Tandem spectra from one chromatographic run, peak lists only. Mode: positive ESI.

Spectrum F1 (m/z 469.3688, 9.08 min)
strong (>30%): 95.0829 158.9657 184.7959 226.9517 265.9565 283.1463 302.7345 334.1106 345.2137 366.0580 382.0084 384.4553 425.2381 439.3531 466.5447 467.3650 467.8181
medium (5-30%): 280.9902 313.9070 320.3578 423.3645 460.0245

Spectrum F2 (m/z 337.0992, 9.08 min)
strong (>30%): 337.1038
medium (5-30%): 114.0886 124.1017 128.1046 155.1817 198.1793 200.1286 200.8641 254.1522 275.0928 281.7881 295.0954 297.9813 298.8236 303.2923 304.3123 308.1365 313.7942 321.3096 326.1620 335.1373
weak (<5%): 334.8860

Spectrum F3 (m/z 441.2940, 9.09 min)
strong (>30%): 441.2973
medium (5-30%): 109.1037 173.9637 226.9456 235.9167 239.9261 240.8951 293.0712 306.9016 316.0793 343.2268 371.2549 397.2310 401.2795 406.4352 407.2783 411.4179 415.3553 438.5069 439.2986 439.3477 439.5031

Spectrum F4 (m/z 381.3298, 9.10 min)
strong (>30%): 381.3296
medium (5-30%): 114.9703 158.9656 178.9899 243.9164 312.0442 354.7528 371.1859 379.2512
weak (<5%): 271.9130

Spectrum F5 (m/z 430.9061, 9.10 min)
strong (>30%): 226.9509
medium (5-30%): 96.0772 148.9600 156.9843 158.9666 226.2714 227.9615 229.1969 294.9344 362.9228 363.9335 365.1405 395.3806 428.3038 428.4040 429.3139 429.3726
weak (<5%): 208.9636 226.8916 363.8752

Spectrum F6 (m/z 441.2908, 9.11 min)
strong (>30%): 206.0390 226.9464 228.9496 260.8876 262.9168 286.0837 316.6771 327.7304 331.2891 366.2895 369.2858 377.1875 383.4132 402.8713 423.3677 424.4332 433.8916 438.3397 438.4974 439.2312 439.3446 439.5069

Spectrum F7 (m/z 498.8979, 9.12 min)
strong (>30%): 226.9492
medium (5-30%): 116.9398 141.9344 219.1369 227.9628 294.9417 321.8158 333.2918 333.3354 362.9261 363.9202 371.8030 381.0008 430.1849 430.9117 433.2493 433.3073 441.2943 455.3525 495.3442 496.5454 497.3623

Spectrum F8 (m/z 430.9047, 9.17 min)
strong (>30%): 226.9511
medium (5-30%): 104.8977 122.1318 156.9519 199.0347 206.8658 220.0693 226.8107 227.9585 292.9180 294.9375 296.8587 299.2365 303.0981 361.1846 362.9229 365.1442 391.3740 428.3506 429.2449 429.3315 429.3728

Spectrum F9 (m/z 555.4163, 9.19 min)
strong (>30%): 237.1347 473.2788 511.9960 525.3586 541.4930 551.8284 555.4220
medium (5-30%): 142.9440 175.1126 200.9540 226.9543 233.1761 282.3024 294.9342 376.0334 421.3268 430.9103 518.4473 538.5515 540.8726 542.0119 552.6376

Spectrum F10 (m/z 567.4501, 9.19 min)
strong (>30%): 158.9700 226.9506 294.9378 306.8620 362.9296 363.2220 430.9061 567.4540
medium (5-30%): 200.1535 215.1454 235.9378 305.6708 364.9348 521.5290 530.3612 532.5223 564.3494 564.3869 564.4297 564.8554 565.3901 565.4231

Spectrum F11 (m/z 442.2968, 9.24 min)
strong (>30%): 442.2981
medium (5-30%): 306.8965 311.3055 315.1595 322.9054 327.9499 332.3148 359.2642 385.9424 391.3808 399.1801 402.7750 439.5005 440.1406 440.2951

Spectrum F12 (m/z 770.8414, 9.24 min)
strong (>30%): 226.9499 634.8813 770.8527
medium (5-30%): 158.9601 362.9291 430.9063 430.9286 485.2209 498.9082 566.8953 636.5154 685.8683 703.5099 703.8628 726.1356 746.4470 746.4905 751.4690 753.4563 767.6143 768.5096 768.6379

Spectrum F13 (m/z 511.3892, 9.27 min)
strong (>30%): 441.2882 511.3955
medium (5-30%): 109.0614 161.8484 175.1144 223.1434 226.9622 227.2052 242.9337 243.0175 330.8097 352.9125 374.8625 390.8560 445.4833 463.7773 469.3661 495.4085 508.4644 509.2383 509.2711 509.5107

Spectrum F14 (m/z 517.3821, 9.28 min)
strong (>30%): 226.9446 233.1268 514.3932 515.3517 515.3849 517.3831
medium (5-30%): 99.9764 135.0923 233.1054 234.1122 243.0676 261.1506 262.9193 296.9809 311.0066 311.0346 337.0952 387.2214 415.1792 416.3277 472.9483 515.5358

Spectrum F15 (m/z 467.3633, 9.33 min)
strong (>30%): 467.3679
medium (5-30%): 121.1005 135.1187 149.9288 173.1330 195.1430 227.0961 229.7493 296.9761 312.0063 349.2162 375.8336 426.1671 430.7731 432.2657 462.9929 463.2499 465.3491 465.3790
weak (<5%): 418.7138 429.3821 460.2347

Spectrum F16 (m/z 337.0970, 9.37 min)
strong (>30%): 128.1070 163.1461 212.1988 226.9460 234.1504 234.2814 235.1227 235.7521 237.2182 254.2477 269.1016 279.2683 303.2996 303.7574 321.3142 335.1705 335.2179
medium (5-30%): 331.0620

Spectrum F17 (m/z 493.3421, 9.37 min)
strong (>30%): 493.3490
medium (5-30%): 158.9603 261.8561 264.2125 270.3109 278.2406 310.8424 327.2518 338.8744 349.2265 352.8206 359.1443 361.2597 455.3080 456.3171 460.8008 468.3467 470.2957 490.3909 491.0655 491.3550 491.4316

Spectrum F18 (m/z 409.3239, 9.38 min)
strong (>30%): 409.3274
medium (5-30%): 266.8265 353.1496 394.3596 407.1652
weak (<5%): 202.0445 310.9091 345.1501 346.1196

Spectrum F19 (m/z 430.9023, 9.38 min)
strong (>30%): 158.9644 226.9521 294.9352 362.9206
medium (5-30%): 97.1099 159.1235 161.1434 186.2296 199.1551 227.9581 311.2933 312.2899 315.3750 362.1038 363.9192 365.1324 388.8691 391.9839 428.2798 429.2192 429.3158
weak (<5%): 228.8713

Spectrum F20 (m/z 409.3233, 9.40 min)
strong (>30%): 409.3282
medium (5-30%): 175.1496 184.8905 226.9545 252.8907 284.1685 305.7337 307.8149 344.1160 352.7874 367.9221 403.2315 406.3348 407.1939 407.2260 407.2722 407.3538

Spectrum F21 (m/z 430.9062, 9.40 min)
strong (>30%): 226.9527
medium (5-30%): 121.1133 133.8350 138.0608 158.9632 227.1465 227.9493 294.9345 311.2852 311.3082 312.3044 320.8707 362.9001 362.9340 365.1424 411.3694 423.7574 429.3224 429.3277

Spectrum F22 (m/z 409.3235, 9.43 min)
strong (>30%): 226.9429 226.9639 270.8740 341.0221 345.3952 407.3441

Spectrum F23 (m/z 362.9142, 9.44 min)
strong (>30%): 158.9631 226.9503
medium (5-30%): 159.0963 198.9339 202.9316 205.0750 226.8499 227.0718 227.2308 227.9514 229.9723 243.0968 244.1624 247.9212 292.7140 294.9418 295.0991 337.1555 360.3495 361.1396 361.2229 361.2758

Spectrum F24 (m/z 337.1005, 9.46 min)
strong (>30%): 337.1053
medium (5-30%): 115.8685 237.7883 239.0330 240.2253 260.9106 270.0783 303.3120 321.3024 324.7293 335.1482 335.1810
weak (<5%): 151.1152 322.3057 334.1178

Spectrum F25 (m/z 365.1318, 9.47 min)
strong (>30%): 365.1350
medium (5-30%): 158.9652 226.9518 243.0932
weak (<5%): 99.8633 117.0540 131.9763 133.0899 149.1713 212.0272 228.9497 229.9537 252.8684 260.7463 269.0649 280.2163 293.7563 320.8633 341.0398 362.6875 363.2108 363.2461

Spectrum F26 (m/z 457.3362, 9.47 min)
strong (>30%): 345.2191 367.0329 455.3211 457.3418
medium (5-30%): 120.9630 184.8931 185.8307 199.1187 214.1627 233.0910 252.9729 256.9709 267.8844 320.8527 346.2050 371.2009 414.2727 436.7115 450.9719 453.9099 455.4887
weak (<5%): 293.1460

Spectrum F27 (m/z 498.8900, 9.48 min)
strong (>30%): 226.9490 294.9371 362.9262 430.9095 457.3402 458.3457
medium (5-30%): 120.9650 158.9618 158.9856 190.1944 196.1528 360.8704 366.1602 431.3584 431.9134 439.2357 455.3202 456.3259 459.3571 496.3328 496.5644 497.3354

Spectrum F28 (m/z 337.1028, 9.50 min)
strong (>30%): 337.1024
medium (5-30%): 103.9540 128.1067 144.9836 146.9795 209.2370 216.1159 227.1825 237.9386 268.9607 271.1324 275.1289 287.0164 304.3016 323.7937 335.1553 335.2169
weak (<5%): 161.9633 333.7903

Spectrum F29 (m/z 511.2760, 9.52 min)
strong (>30%): 78.1028 142.9399 142.9587 226.9572 242.9237 469.3054
medium (5-30%): 120.0770 144.9410 145.0696 147.1120 193.1205 234.1313 261.1158 263.8244 271.0369 379.9059 453.7738 470.3473 494.4009 508.5901 509.3555 509.3869

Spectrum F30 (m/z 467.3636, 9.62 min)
strong (>30%): 155.0728 184.8909 194.0045 226.9440 226.9675 235.1168 261.0942 271.2706 329.1815 358.9343 362.9241 366.8852 396.8946 399.1580 401.1287 404.3321 428.8746 460.3542 465.1319 465.1620 465.3635 465.4754

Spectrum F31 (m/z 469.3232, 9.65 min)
strong (>30%): 467.3692
medium (5-30%): 100.9726 121.0610 132.9917 175.0737 273.6988 336.9372 350.1950 393.3427 404.9335 417.3708 429.2913 453.3646 459.5218 465.2439 467.2982 467.5349
weak (<5%): 240.9235 438.8058

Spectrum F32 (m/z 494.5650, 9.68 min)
strong (>30%): 362.9297 494.5664
medium (5-30%): 158.9663 226.9491 239.1847 242.2821 297.2716 342.0457 345.9402 359.2218 378.8343 394.7770 419.8433 429.3415 430.9170 443.9893 447.9192 451.3673 453.3103 462.3942 491.3947 492.4149

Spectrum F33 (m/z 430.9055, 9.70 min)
strong (>30%): 226.9529 362.9264
medium (5-30%): 84.8953 92.9391 155.9639 158.9604 177.1179 187.8799 208.7886 213.9886 294.9411 295.9444 309.2758 311.2878 312.3015 320.8572 363.9139 364.9308 368.3393 389.3613 402.3536 428.3043

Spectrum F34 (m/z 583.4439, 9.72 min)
strong (>30%): 166.9122 175.9568 176.8820 187.1465 226.9488 226.9698 242.9323 347.9892 386.8749 393.3257 399.6548 432.1615 470.3788 535.3519 561.3946 567.9355 579.4099 580.4451 580.7279 581.0423 581.3915 581.5095

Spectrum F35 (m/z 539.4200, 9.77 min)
strong (>30%): 104.8587 133.9866 174.0157 195.0140 201.9396 280.8925 332.9063 336.9239 346.3154 352.7976 427.2213 430.1348 460.9967 472.9273 533.7208 536.6123 537.2903 537.3641 537.4056 537.4459 537.5862 537.6257

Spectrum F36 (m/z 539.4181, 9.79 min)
strong (>30%): 539.4261
medium (5-30%): 148.9012 158.9626 200.9480 269.2700 270.9890 336.9197 336.9326 362.9217 369.8285 404.9146 406.9356 451.7742 465.4945 469.3112 475.1371 536.3309 536.3695 536.6213 536.6995 537.2393 537.3131

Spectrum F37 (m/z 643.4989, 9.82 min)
strong (>30%): 255.2339 283.2628 640.5844 641.5789 643.5062
medium (5-30%): 140.0529 194.9916 205.2052 263.0906 284.2627 311.2899 430.9177 600.4106 606.6252 620.7262 623.1435 623.3870 623.7398 640.4909 641.4700 641.4791 641.8991

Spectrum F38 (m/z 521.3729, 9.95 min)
strong (>30%): 193.1212 225.2491 234.0682 250.9138 270.3077 296.3280 317.9013 327.2633 337.0936 339.0881 349.2382 362.9312 377.2664 387.2512 426.8286 439.8086 487.7605 507.2663 509.2361 518.3492 518.4178 519.3889

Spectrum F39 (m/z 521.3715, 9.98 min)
strong (>30%): 158.9686 173.0152 226.9524 236.1712 272.8566 308.1617 315.9069 317.8945 327.2456 349.2397 362.9353 376.9612 388.8493 390.9499 408.8475 426.2823 428.0223 481.3774 515.0832 517.8867 518.1504 518.3484

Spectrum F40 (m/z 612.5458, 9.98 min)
strong (>30%): 246.9104 255.2290 256.2354 283.2714 284.2656 589.7234 599.3322 610.5817
medium (5-30%): 187.0816 227.9518 250.9676 271.1169 285.2709 401.1531 515.1103 532.4740 544.1895 576.3823 579.7608 581.8906 586.9896 600.3998

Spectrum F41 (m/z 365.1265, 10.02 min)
strong (>30%): 365.1319
medium (5-30%): 135.0163 140.9379 158.9656 162.0492 226.9457 226.9662 234.1374 303.1565 315.7038

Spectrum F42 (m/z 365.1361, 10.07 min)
strong (>30%): 365.1400
medium (5-30%): 158.9657 188.9701 226.9398 354.1348 354.9255 362.2485

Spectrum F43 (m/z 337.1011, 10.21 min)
strong (>30%): 218.8604 285.1828 290.8778 301.8797 302.1046 317.2092 320.8887 335.1919

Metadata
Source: Homo sapiens
MS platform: maXis
Study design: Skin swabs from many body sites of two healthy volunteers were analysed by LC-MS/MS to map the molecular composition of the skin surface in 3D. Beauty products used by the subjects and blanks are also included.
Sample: material: skin swab; method: electrospray ionization (positive), C18 reverse phase, maXis Impact; extract: ethanol-water (1:1); clinical group: healthy
Study: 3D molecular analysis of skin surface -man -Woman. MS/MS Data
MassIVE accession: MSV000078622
